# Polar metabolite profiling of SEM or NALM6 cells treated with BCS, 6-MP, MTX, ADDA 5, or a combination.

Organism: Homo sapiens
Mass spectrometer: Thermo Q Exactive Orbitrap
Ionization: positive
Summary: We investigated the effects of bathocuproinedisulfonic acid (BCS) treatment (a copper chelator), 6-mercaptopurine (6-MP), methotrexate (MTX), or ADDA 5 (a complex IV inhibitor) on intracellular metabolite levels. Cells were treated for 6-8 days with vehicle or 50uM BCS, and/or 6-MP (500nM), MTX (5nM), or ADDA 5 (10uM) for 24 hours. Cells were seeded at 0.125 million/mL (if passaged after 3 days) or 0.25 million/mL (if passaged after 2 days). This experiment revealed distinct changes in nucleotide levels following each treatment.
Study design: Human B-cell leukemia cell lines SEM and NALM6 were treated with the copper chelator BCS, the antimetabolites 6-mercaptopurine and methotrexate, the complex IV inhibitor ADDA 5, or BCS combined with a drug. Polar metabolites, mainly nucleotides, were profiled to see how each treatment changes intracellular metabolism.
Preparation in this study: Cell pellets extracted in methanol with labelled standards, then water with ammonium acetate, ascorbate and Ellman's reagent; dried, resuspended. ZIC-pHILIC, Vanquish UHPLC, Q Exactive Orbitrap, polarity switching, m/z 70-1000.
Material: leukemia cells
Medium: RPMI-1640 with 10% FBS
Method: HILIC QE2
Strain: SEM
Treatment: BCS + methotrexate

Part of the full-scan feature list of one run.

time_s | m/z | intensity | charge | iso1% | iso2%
372 | 223.119 | 3.1e5 | - | - | -
372 | 224.114 | 2.9e5 | - | - | -
372 | 180.113 | 2.9e5 | - | - | -
372 | 211.119 | 2.9e5 | - | - | -
372 | 123.092 | 2.8e5 | - | - | -
372 | 259.130 | 2.8e5 | - | - | -
372 | 124.098 | 2.7e5 | - | - | -
372 | 216.124 | 2.6e5 | - | - | -
372 | 180.088 | 2.5e5 | - | - | -
372 | 243.135 | 2.5e5 | - | - | -
372 | 247.130 | 2.5e5 | - | - | -
372 | 182.104 | 2.5e5 | - | - | -
372 | 256.046 | 2.5e5 | - | - | -
372 | 250.130 | 2.4e5 | - | - | -
372 | 191.129 | 2.2e5 | - | - | -
372 | 139.062 | 2.0e5 | - | - | -
372 | 248.114 | 2.0e5 | - | - | -
372 | 221.103 | 2.0e5 | - | - | -
372 | 181.072 | 1.9e5 | - | - | -
372 | 198.087 | 1.8e5 | - | - | -
372 | 126.087 | 1.7e5 | - | - | -
372 | 210.099 | 1.5e5 | - | - | -
372 | 207.088 | 1.5e5 | - | - | -
373 | 202.082 | 1.7e5 | - | - | -
375 | 113.023 | 5.2e5 | - | - | -
376 | 109.063 | 1.4e6 | - | - | -
376 | 205.097 | 1.3e6 | - | - | -
376 | 131.082 | 1.0e6 | - | - | -
376 | 84.044 | 7.2e5 | - | - | -
376 | 216.134 | 6.9e5 | - | - | -
376 | 158.068 | 5.9e5 | - | - | -
376 | 160.061 | 5.7e5 | - | - | -
376 | 72.044 | 5.1e5 | - | - | -
376 | 155.069 | 4.9e5 | - | - | -
376 | 107.065 | 1.7e5 | - | - | -
376 | 172.067 | 1.7e5 | - | - | -
379 | 100.063 | 1.6e6 | - | - | -
379 | 289.055 | 2.5e5 | - | - | -
379 | 140.044 | 2.4e5 | - | - | -
379 | 272.124 | 1.9e5 | - | - | -
381 | 192.050 | 6.2e5 | - | - | -
381 | 172.108 | 5.2e5 | - | - | -
381 | 138.076 | 4.5e5 | - | - | -
381 | 185.056 | 2.2e5 | - | - | -
381 | 157.072 | 1.8e5 | - | - | -
381 | 102.058 | 1.6e5 | - | - | -
382 | 256.056 | 4.7e5 | - | - | -
382 | 180.088 | 1.6e5 | - | - | -
384 | 205.120 | 1.5e5 | - | - | -
385 | 111.067 | 1.8e6 | - | - | -
385 | 192.124 | 1.5e6 | - | - | -
385 | 181.108 | 1.3e6 | - | - | -
385 | 76.039 | 1.3e6 | - | - | -
385 | 115.050 | 1.1e6 | - | - | -
385 | 100.087 | 1.0e6 | - | - | -
385 | 109.076 | 8.9e5 | - | - | -
385 | 319.065 | 8.6e5 | - | - | -
385 | 107.060 | 7.9e5 | - | - | -
385 | 183.124 | 7.2e5 | - | - | -
385 | 194.140 | 6.4e5 | - | - | -
385 | 75.055 | 5.7e5 | - | - | -
385 | 206.140 | 4.1e5 | - | - | -
385 | 219.135 | 4.0e5 | - | - | -
385 | 155.129 | 3.8e5 | - | - | -
385 | 169.145 | 3.3e5 | - | - | -
385 | 222.135 | 3.2e5 | - | - | -
385 | 124.064 | 3.0e5 | - | - | -
385 | 438.124 | 2.7e5 | - | - | -
385 | 195.135 | 2.1e5 | - | - | -
385 | 215.074 | 1.8e5 | - | - | -
385 | 199.071 | 1.8e5 | - | - | -
385 | 212.114 | 1.6e5 | - | - | -
385 | 226.130 | 1.6e5 | - | - | -
387 | 428.083 | 1.9e5 | - | - | -
388 | 445.109 | 9.9e5 | - | - | -
388 | 143.082 | 8.1e5 | - | - | -
388 | 264.108 | 3.1e5 | - | - | -
390 | 214.082 | 1.8e5 | - | - | -
393 | 136.087 | 1.8e6 | - | - | -
393 | 100.112 | 7.6e5 | - | - | -
393 | 217.045 | 7.3e5 | - | - | -
393 | 104.071 | 4.8e5 | - | - | -
393 | 152.101 | 3.6e5 | - | - | -
393 | 114.055 | 2.7e5 | - | - | -
393 | 201.098 | 2.2e5 | - | - | -
393 | 179.027 | 2.1e5 | - | - | -
393 | 232.119 | 2.1e5 | - | - | -
393 | 181.991 | 2.0e5 | - | - | -
393 | 286.140 | 1.7e5 | - | - | -
394 | 214.071 | 1.6e6 | - | - | -
394 | 189.087 | 5.2e5 | - | - | -
394 | 263.095 | 1.9e5 | - | - | -
394 | 274.103 | 1.8e5 | - | - | -
395 | 124.083 | 1.7e6 | - | - | -
395 | 100.063 | 1.6e6 | - | - | -
395 | 111.067 | 1.2e6 | - | - | -
395 | 99.068 | 5.2e5 | - | - | -
395 | 124.051 | 4.7e5 | - | - | -
395 | 212.055 | 3.3e5 | - | - | -
397 | 99.079 | 1.9e6 | - | - | -
